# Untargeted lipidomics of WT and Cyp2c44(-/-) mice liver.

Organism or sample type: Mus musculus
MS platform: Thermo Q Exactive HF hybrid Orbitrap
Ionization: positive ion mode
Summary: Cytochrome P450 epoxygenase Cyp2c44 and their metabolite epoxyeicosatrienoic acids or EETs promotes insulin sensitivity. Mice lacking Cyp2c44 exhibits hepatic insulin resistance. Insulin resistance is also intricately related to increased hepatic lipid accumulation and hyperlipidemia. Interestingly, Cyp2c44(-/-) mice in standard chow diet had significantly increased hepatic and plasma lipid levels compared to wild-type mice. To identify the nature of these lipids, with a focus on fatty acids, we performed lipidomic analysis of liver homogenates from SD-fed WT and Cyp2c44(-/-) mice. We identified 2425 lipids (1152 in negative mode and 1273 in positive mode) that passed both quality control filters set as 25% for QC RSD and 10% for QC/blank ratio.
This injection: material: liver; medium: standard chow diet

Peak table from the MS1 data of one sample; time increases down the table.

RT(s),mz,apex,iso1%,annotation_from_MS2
533,720.5912,1.5e8,44,
533,660.5570,1.3e8,46,DG 38:5; C41H70O5 [M+NH4]+
533,770.5703,7.8e7,50,C43H81NO8P+
533,733.6230,3.1e7,45,SM 36:0;O2; C41H85N2O6P [M+H]+
533,778.5757,2.5e7,50,
533,782.5704,2.4e7,49,
533,856.6443,9.6e6,52,
534,634.5413,1.1e8,45,
534,752.5602,9.0e7,49,
534,772.6225,3.8e7,49,PC O-36:2; C44H86NO7P [M+H]+
534,745.6220,3.5e7,-,
534,301.2160,3.4e7,21,
534,820.5862,3.2e7,55,C47H83NO8P+
534,826.6333,1.3e7,51,
534,569.4929,1.3e7,43,
534,526.5184,1.2e7,35,C33H68NO3+
535,541.4607,2.3e8,40,C36H61O3+
535,838.6332,1.3e8,52,
535,523.4501,1.1e8,41,C36H59O2+
535,574.4827,4.4e7,41,
535,267.2105,1.8e7,22,C20H27+
535,1162.9938,1.6e7,84,
536,788.6177,1.2e9,49,
536,1576.2222,3.2e7,97,
536,584.5248,2.1e7,43,DG 32:1; C35H66O5 [M+NH4]+
536,1550.2069,1.5e7,97,
536,846.6386,1.4e7,53,
537,762.6022,3.5e8,47,PC 34:0; C42H84NO8P [M+H]+
538,636.5568,7.0e8,43,DG 36:3; C39H70O5 [M+NH4]+
538,814.6329,2.4e8,51,PC 38:2; C46H88NO8P [M+H]+
538,575.5035,1.5e7,39,C37H67O4+
538,601.5189,1.0e7,39,C39H70O5 [M+H-H2O]+
538,339.2889,1.0e7,25,
539,610.5413,8.2e8,41,
539,811.6698,1.7e8,55,SM 42:3;O2; C47H91N2O6P [M+H]+
539,848.6541,3.6e7,60,
539,337.2733,2.5e7,25,C21H37O3+
539,313.2733,1.9e7,21,
540,785.6546,3.2e8,52,SM 40:2;O2; C45H89N2O6P [M+H]+
540,796.5860,3.3e7,49,
540,759.6390,5.3e8,48,SM 38:1;O2; C43H87N2O6P [M+H]+
540,841.6524,1.3e7,29,
541,746.5713,8.3e7,46,
541,804.5918,3.5e7,52,C47H83NO7P+
541,712.5889,1.4e7,47,DG 42:7; C45H74O5 [M+NH4]+
542,285.2212,1.8e8,22,
542,772.5866,4.4e7,47,
542,850.6692,1.8e7,53,PC O-42:5; C50H92NO7P [M+H]+
542,822.6385,1.5e7,51,PC O-40:5; C48H88NO7P [M+H]+
542,686.5731,1.5e8,48,DG 40:6; C43H72O5 [M+NH4]+
542,566.5508,5.5e7,40,Cer 36:1;O2; C36H71NO3 [M+H]+
542,802.6332,4.2e7,48,PC 37:1; C45H88NO8P [M+H]+
542,592.5664,1.7e7,49,
542,890.6649,9.9e6,56,PC 44:6; C52H92NO8P [M+H]+
543,824.6543,4.6e7,53,PC O-40:4; C48H90NO7P [M+H]+
543,831.6964,3.1e7,48,
543,806.6068,2.3e7,50,
543,758.5710,1.7e7,50,PC 34:2; C42H80NO8P [M+H]+
543,776.6171,1.4e7,50,PC 35:0; C43H86NO8P [M+H]+
543,828.6494,1.1e7,53,
543,714.6044,9.7e6,47,
544,598.5407,1.0e7,39,DG 33:1; C36H68O5 [M+NH4]+
545,799.6706,1.7e8,50,SM 41:2;O2; C46H91N2O6P [M+H]+
545,805.6806,3.5e7,50,
545,624.5572,3.0e7,42,DG 35:2; C38H70O5 [M+NH4]+
545,541.4609,1.6e8,40,C36H61O3+
545,523.4504,7.8e7,40,C36H59O2+
545,558.4882,6.9e7,42,C36H64NO3+
545,748.6233,5.6e7,46,PC O-34:0; C42H86NO7P [M+H]+
545,780.5916,2.9e7,51,C45H82NO7P [M+H]+
545,1098.9422,1.3e7,75,
545,762.6588,1.2e7,24,
546,773.6550,3.8e8,48,SM 39:1;O2; C44H89N2O6P [M+H]+
547,866.6648,1.3e7,58,
548,662.5728,5.6e8,45,DG 38:4; C41H72O5 [M+NH4]+
548,816.6490,1.1e8,52,PC 38:1; C46H90NO8P [M+H]+
548,904.7611,1.6e7,66,
548,730.5756,1.2e7,47,C41H80NO7P [M+H]+
548,341.3049,1.1e7,22,
549,790.6337,5.5e7,48,
549,842.6643,2.2e7,55,PC 40:2; C48H92NO8P [M+H]+
549,577.5183,1.5e7,41,C37H69O4+
549,603.5348,1.1e7,41,C39H72O5 [M+H-H2O]+
549,551.4816,1.1e7,37,
549,638.5726,3.6e8,45,DG 36:2; C39H72O5 [M+NH4]+
549,612.5570,3.1e8,42,DG 34:1; C37H70O5 [M+NH4]+
549,339.2890,2.3e7,24,C21H39O3+
549,569.4929,2.3e7,41,
549,313.2733,1.1e7,18,C19H37O3+
550,813.6856,1.2e9,53,SM 42:2;O2; C47H93N2O6P [M+H]+
550,586.5403,1.6e7,39,DG 32:0; C35H68O5 [M+NH4]+
552,554.5504,1.0e7,34,C35H72NO3+
553,787.6703,1.5e9,51,
553,1574.3271,4.6e7,99,
554,646.6139,4.1e7,48,Cer 42:3;O2; C42H79NO3 [M+H]+
555,620.5984,1.1e8,45,
555,594.5820,6.6e7,42,
555,784.6686,2.4e7,51,HexCer 40:1;O2; C46H89NO8 [M+H]+
555,602.5869,1.2e7,43,C40H76NO2+
556,833.7115,3.2e7,51,
556,827.7012,2.2e7,-,
556,285.2211,1.6e7,20,
556,626.5725,1.0e7,41,DG 35:1; C38H72O5 [M+NH4]+
557,776.6547,1.9e7,47,PC O-36:0; C44H90NO7P [M+H]+
558,801.6859,8.5e8,52,
559,844.6802,1.3e7,48,PC 40:1; C48H94NO8P [M+H]+
559,744.5940,3.3e8,55,
559,634.6142,5.6e7,47,C41H79NO3 [M+H]+
559,727.5676,3.3e7,50,
559,906.7760,2.3e7,56,
559,640.6237,1.2e7,39,
559,936.7656,1.1e7,-,
559,798.6846,1.0e7,48,HexCer 41:1;O2; C47H91NO8 [M+H]+
560,269.2263,9.8e7,21,
560,608.5976,6.0e7,42,
560,666.6041,4.2e7,46,C41H80NO5+
560,904.7615,2.5e7,60,
560,569.4928,2.1e7,46,
560,694.5989,1.5e7,50,
560,770.6309,1.2e7,58,TG 45:6; C48H80O6 [M+NH4]+
560,930.7767,1.1e7,60,
560,586.5192,1.0e7,43,
560,870.6950,1.0e7,53,PC 42:2; C50H96NO8P [M+H]+
560,889.7698,1.0e7,-,
561,640.5884,8.1e7,45,C39H78NO5+
561,841.7176,1.2e7,54,SM 44:2;O2; C49H97N2O6P [M+H]+
561,614.5725,1.1e7,41,DG 34:0; C37H72O5 [M+NH4]+
563,815.7016,1.5e9,52,
563,203.9212,1.1e7,14,
565,648.6296,3.8e8,48,
565,630.6185,3.9e7,48,C42H80NO2+
565,812.7011,1.5e7,56,C48H93NO8 [M+H]+
565,1296.2481,1.2e7,95,
566,1270.2327,2.8e7,93,
567,622.6143,6.6e8,44,
567,604.6028,9.3e7,45,C40H78NO2+
567,1244.2175,4.1e7,90,C80H159N2O6+
567,582.5822,2.3e7,40,
567,886.7515,1.6e7,57,
567,912.7665,1.2e7,72,
567,829.7172,4.8e7,54,
567,1515.0038,1.4e7,93,
567,1464.9880,1.0e7,97,
568,1040.7704,1.0e7,78,
568,651.6488,9.8e6,24,
569,890.7823,2.8e7,59,
569,722.6309,2.8e7,51,TG 41:2; C44H80O6 [M+NH4]+
569,990.7557,1.7e7,68,C65H96O6 [M+NH4]+
569,916.7975,1.2e7,58,
569,938.7806,1.2e7,59,
569,936.7673,1.1e7,65,
569,888.7101,1.0e7,62,
570,940.7395,3.0e7,69,C61H94O6 [M+NH4]+
570,668.6558,1.3e7,44,
570,1491.0035,9.8e6,94,
571,636.6299,2.3e8,46,
571,618.6192,3.1e7,47,C41H80NO2+
571,1272.2488,1.0e7,90,
571,1467.0033,7.4e7,90,
571,599.5034,1.3e7,41,
571,668.6197,1.2e7,43,C41H82NO5+
573,269.2260,2.4e9,22,
573,1066.9520,2.3e7,78,
573,213.1635,1.6e7,15,
573,525.4657,1.6e7,38,
573,201.1634,1.1e7,16,
574,812.6566,7.7e8,60,
574,795.6302,5.4e7,59,
574,966.7554,2.0e7,69,TG 60:13; C63H96O6 [M+NH4]+
574,736.6461,1.4e7,45,
575,888.7667,2.5e7,65,C55H102NO7+
575,914.7818,1.2e7,66,
576,650.6455,4.2e8,48,Cer 42:1;O2; C42H83NO3 [M+H]+
576,992.7707,1.1e8,72,TG 62:14; C65H98O6 [M+NH4]+
576,632.6347,5.8e7,46,C42H82NO2+
576,916.7410,3.7e7,66,
576,1300.2797,2.2e7,98,C84H167N2O6+
576,890.7252,2.1e7,65,
576,838.6935,1.3e7,54,TG 50:7; C53H88O6 [M+NH4]+
576,788.6776,1.2e7,52,C49H90NO6+
576,762.6619,1.1e7,50,TG 44:3; C47H84O6 [M+NH4]+
577,942.7552,1.3e8,67,TG 58:11; C61H96O6 [M+NH4]+
577,864.7096,2.1e7,62,TG 52:8; C55H90O6 [M+NH4]+
578,1469.0189,6.5e7,89,
578,814.6941,1.4e7,74,C51H92NO6+
579,664.6609,1.4e7,48,Cer 43:1;O2; C43H85NO3 [M+H]+
579,1495.0338,2.1e7,90,
581,918.7563,3.2e8,67,
581,866.7248,5.6e7,62,
581,764.6773,3.6e7,53,
581,541.4605,2.9e7,42,C36H61O3+
581,890.7824,2.9e7,61,
581,523.4501,1.9e7,42,C36H59O2+
581,916.7966,1.5e7,67,
582,944.7703,6.0e8,67,TG 58:10; C61H98O6 [M+NH4]+
582,892.7409,1.3e8,63,TG 54:8; C57H94O6 [M+NH4]+
582,994.7857,7.6e7,68,TG 62:13; C65H100O6 [M+NH4]+
582,816.7087,7.5e7,56,
582,840.7091,4.1e7,64,
583,269.2261,4.5e8,22,
